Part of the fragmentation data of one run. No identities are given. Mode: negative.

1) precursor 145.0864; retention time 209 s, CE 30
145.086:380 112.018:25 102.922:376 101.951:278 101.059:35 100.952:119 99.081:999 85.929:171 80.964:38 79.956:39

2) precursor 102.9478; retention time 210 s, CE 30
91.029:163 87.924:999 67.900:122 59.013:166 55.957:132

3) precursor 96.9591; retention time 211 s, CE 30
96.959:999 79.956:49 78.958:638

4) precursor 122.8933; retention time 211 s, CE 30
122.893:999 119.952:103 95.013:105 94.992:206 94.980:121 87.924:217 78.997:622

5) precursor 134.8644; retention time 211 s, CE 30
134.865:999 90.997:157 90.923:35

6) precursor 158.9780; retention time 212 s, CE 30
141.868:172 131.984:71 130.983:999 114.988:228 103.989:46 102.988:612 86.993:331 70.998:199 61.987:70

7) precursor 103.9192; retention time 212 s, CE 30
103.919:999 92.104:23 91.103:23 87.924:103

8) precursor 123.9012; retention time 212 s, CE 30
123.902:219 105.935:364 87.924:999 79.956:138 78.997:320

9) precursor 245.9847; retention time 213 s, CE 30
61.987:999

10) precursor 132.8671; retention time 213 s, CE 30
132.867:407 112.985:317 68.995:999

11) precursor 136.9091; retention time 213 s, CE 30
108.021:51 93.034:217 92.919:999 87.924:24 70.092:26

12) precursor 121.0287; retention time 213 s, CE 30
121.029:999 103.457:34 93.033:201 82.756:44 75.639:44 69.599:38 61.987:70 58.129:37

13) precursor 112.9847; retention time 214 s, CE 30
112.985:25 68.995:999

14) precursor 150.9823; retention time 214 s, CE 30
150.982:59 136.016:77 122.951:39 106.992:999 94.992:46 63.002:450

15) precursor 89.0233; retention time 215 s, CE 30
89.023:999 77.043:26 55.346:22 54.146:24

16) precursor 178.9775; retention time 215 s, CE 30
178.978:120 134.987:999 104.927:50 90.997:668

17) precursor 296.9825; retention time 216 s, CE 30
181.095:32 166.924:40 112.985:999 68.995:637

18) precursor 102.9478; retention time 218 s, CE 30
87.924:999 59.013:100

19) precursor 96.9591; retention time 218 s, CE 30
96.959:999 79.956:51 78.958:642

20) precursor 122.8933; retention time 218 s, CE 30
122.893:999 105.934:113 94.992:231 87.925:121 78.997:633

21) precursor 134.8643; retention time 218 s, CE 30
134.865:999 92.025:19 91.922:29 90.997:93 90.924:43 69.998:15 68.995:18

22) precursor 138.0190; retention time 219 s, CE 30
138.019:999 127.039:19 108.049:17 108.021:509 94.916:114 93.919:22

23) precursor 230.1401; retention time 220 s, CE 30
230.140:999 202.888:343 186.150:267 184.950:489 184.877:682 183.955:342 156.955:131 140.960:115 116.071:683 85.065:707

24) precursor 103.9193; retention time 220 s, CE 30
103.919:999 87.924:111 68.978:24 61.987:28

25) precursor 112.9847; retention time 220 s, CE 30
112.985:27 68.995:999

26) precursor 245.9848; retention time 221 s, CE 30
182.954:20 165.171:21 61.987:999

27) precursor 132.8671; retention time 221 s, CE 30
132.867:579 115.002:21 112.985:332 68.995:999

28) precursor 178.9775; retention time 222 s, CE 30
178.978:82 134.987:999 104.927:55 90.997:680

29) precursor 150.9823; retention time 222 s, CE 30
150.982:42 136.016:106 106.992:999 94.992:38 63.002:470

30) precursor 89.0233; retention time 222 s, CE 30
89.023:999 78.935:30

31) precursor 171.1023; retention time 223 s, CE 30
171.102:276 127.880:21 127.076:22 126.955:26 126.880:999 124.890:334 61.987:77

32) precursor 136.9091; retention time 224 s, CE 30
108.021:347 93.033:175 92.919:999

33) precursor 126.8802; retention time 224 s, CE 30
126.880:999 109.351:59 94.452:64 56.675:59

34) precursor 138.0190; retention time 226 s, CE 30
138.019:999 116.061:11 116.052:11 108.021:524 94.916:119 93.919:20

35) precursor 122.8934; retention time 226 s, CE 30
122.893:999 95.013:157 94.992:425 87.924:195 78.997:661 78.936:87

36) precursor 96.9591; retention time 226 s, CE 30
96.959:999 79.956:42 78.958:610

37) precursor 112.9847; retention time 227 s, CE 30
112.985:26 68.995:999

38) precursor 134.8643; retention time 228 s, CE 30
134.865:999 112.979:14 98.971:15 90.997:111 90.924:70 90.009:16 80.107:19

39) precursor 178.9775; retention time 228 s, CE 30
178.977:87 134.987:999 104.927:55 90.997:632

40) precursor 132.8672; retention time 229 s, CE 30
132.867:999 115.003:31 112.985:112 68.995:408 67.900:14

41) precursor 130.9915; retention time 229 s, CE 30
102.988:61 61.987:999

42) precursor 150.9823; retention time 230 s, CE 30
150.983:59 136.016:76 106.992:999 94.992:37 63.002:419

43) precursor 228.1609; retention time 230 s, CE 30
228.161:616 211.134:373 210.950:263 182.955:999 167.144:478 166.959:186 154.959:270 138.964:617 136.949:67 112.985:59

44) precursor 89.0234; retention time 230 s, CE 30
89.023:999 73.950:27 66.087:28 57.094:22 55.691:25 55.098:28

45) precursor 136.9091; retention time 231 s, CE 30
108.021:245 93.034:198 92.919:999 87.924:38

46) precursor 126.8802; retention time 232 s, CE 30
126.880:999 75.955:50 75.895:48

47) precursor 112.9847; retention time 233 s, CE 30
112.985:33 68.995:999

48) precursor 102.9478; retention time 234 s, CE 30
92.628:131 87.924:999 59.013:215

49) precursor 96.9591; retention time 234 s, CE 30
96.959:999 79.956:59 78.958:583

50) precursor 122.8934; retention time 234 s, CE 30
122.894:999 116.904:100 105.935:183 95.012:157 94.992:128 87.924:215 78.997:719

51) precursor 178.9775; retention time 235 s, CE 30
178.978:119 134.987:999 104.927:49 90.997:653

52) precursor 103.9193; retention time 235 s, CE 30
103.919:999 94.368:28 92.628:25 87.924:115 69.420:23 51.881:20

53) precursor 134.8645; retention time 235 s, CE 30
134.865:999 96.036:15 91.922:19 90.997:132 90.924:34 90.873:15

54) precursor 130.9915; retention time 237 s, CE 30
102.988:88 61.987:999

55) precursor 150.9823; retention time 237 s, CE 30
150.982:53 136.016:95 106.992:999 94.992:46 63.002:452

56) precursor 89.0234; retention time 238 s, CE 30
89.023:999 74.309:23 71.188:25 71.013:37 54.533:23

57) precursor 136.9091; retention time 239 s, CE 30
108.021:86 93.034:198 92.919:999 72.078:23

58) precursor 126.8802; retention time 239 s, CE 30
126.880:999 57.968:52

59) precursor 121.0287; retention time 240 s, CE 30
121.029:999 111.279:45 101.790:40 93.033:104 69.924:48 65.295:40 62.167:48 60.382:40 57.452:35

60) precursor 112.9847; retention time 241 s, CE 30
112.984:40 68.995:999

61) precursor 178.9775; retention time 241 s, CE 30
178.977:119 134.987:999 104.927:56 90.997:708

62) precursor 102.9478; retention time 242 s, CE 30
100.125:103 87.924:999 59.013:123

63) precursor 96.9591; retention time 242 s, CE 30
96.959:999 79.956:53 78.958:543

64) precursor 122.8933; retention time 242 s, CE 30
122.893:999 95.013:168 94.992:195 87.924:217 78.997:999

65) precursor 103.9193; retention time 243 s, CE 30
103.919:999 101.146:24 95.405:24 92.328:24 87.924:103 79.834:23 78.360:21 53.333:20

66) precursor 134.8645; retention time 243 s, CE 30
134.865:999 91.881:15 90.997:130

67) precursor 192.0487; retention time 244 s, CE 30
163.951:123 145.862:372 103.949:50 102.948:63 87.924:43 74.006:999 71.990:89 61.987:972

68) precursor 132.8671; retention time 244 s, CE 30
132.867:999 127.070:16 112.984:38 68.995:147 63.991:14 61.987:21 60.087:16

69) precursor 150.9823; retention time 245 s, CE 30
150.982:41 136.016:102 106.992:999 94.992:53 63.002:421

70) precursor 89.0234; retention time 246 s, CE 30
89.023:999 87.136:28 71.013:38 62.828:24 59.013:36 51.138:24

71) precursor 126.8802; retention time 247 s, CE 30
126.880:999 86.914:68 79.594:55 69.738:59

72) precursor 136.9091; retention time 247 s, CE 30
108.021:84 93.033:155 92.919:999 86.960:21

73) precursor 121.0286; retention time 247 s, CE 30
121.029:999 93.033:184 64.762:44 60.509:33

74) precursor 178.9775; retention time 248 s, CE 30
178.978:82 134.987:999 104.927:67 90.997:659

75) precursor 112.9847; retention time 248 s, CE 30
112.985:29 68.995:999

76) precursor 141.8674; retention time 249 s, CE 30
141.867:999 123.901:351 77.972:37 64.289:37 56.379:33

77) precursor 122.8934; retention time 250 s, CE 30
122.894:999 95.013:105 94.992:137 88.060:99 87.924:185 78.997:423

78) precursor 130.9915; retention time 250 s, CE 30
102.988:81 61.987:999

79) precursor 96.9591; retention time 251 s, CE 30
96.959:999 79.956:51 78.958:499

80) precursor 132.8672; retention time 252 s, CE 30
132.867:999 115.003:32 112.985:28 96.969:20 75.039:16 68.995:161 58.998:13

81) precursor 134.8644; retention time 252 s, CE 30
134.865:999 118.012:19 91.922:29 90.997:137 90.924:30 78.953:19 71.025:14 50.969:11

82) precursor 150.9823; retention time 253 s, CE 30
150.982:46 136.016:107 106.992:999 94.992:61 63.002:385

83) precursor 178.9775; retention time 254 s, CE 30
178.978:120 134.987:999 104.927:71 90.997:670

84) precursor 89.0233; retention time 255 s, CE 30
89.023:999 69.122:30 59.012:22 58.626:26 50.242:23

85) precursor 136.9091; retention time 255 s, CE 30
116.096:21 108.021:87 104.083:21 93.034:122 92.919:999 87.924:45

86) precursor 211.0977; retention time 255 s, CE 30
182.955:155 182.885:206 167.108:999 164.874:173 154.972:142 154.960:61 138.964:187 122.969:138 61.987:71 57.974:126

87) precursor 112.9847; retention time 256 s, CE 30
112.985:28 68.995:999

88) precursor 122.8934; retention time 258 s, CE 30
122.893:999 94.992:171 87.924:223 78.997:671 66.019:94

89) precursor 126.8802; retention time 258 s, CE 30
126.880:999 100.505:66 61.593:61

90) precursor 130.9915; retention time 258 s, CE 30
102.988:56 61.987:999

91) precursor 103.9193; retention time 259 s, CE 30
103.919:999 92.628:27 87.924:133 54.482:23

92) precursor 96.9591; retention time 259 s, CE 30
96.959:999 79.956:51 78.958:510

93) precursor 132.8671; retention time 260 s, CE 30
132.867:999 115.003:21 112.985:23 79.893:15 73.096:15 68.995:141 66.953:17

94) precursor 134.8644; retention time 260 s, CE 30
134.865:999 129.043:14 90.997:98 90.924:30

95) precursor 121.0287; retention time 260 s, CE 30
121.029:999 93.034:198 74.894:34 61.987:65

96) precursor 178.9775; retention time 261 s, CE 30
178.978:123 134.987:999 104.927:80 90.997:687

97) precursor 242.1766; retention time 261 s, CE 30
242.177:999 225.150:523 224.165:69 213.918:66 195.906:145 181.160:746 149.912:266 146.960:37 103.919:411 61.987:51

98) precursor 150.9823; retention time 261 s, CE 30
150.982:55 136.016:123 106.992:999 94.992:44 63.002:463

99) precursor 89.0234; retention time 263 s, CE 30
89.023:999 87.008:29 75.274:22 71.012:23 53.181:21

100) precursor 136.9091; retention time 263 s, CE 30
108.021:93 93.919:33 93.034:125 92.919:999 87.924:36 76.002:22

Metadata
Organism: Homo sapiens
MS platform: Thermo Q Exactive Orbitrap
Run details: method: negative mode, reversed phase; time: 24 h; material: cultured cells; strain: 5637 bladder cancer cell line; treatment: normoxia (control); sample source: 5637 cells
Title: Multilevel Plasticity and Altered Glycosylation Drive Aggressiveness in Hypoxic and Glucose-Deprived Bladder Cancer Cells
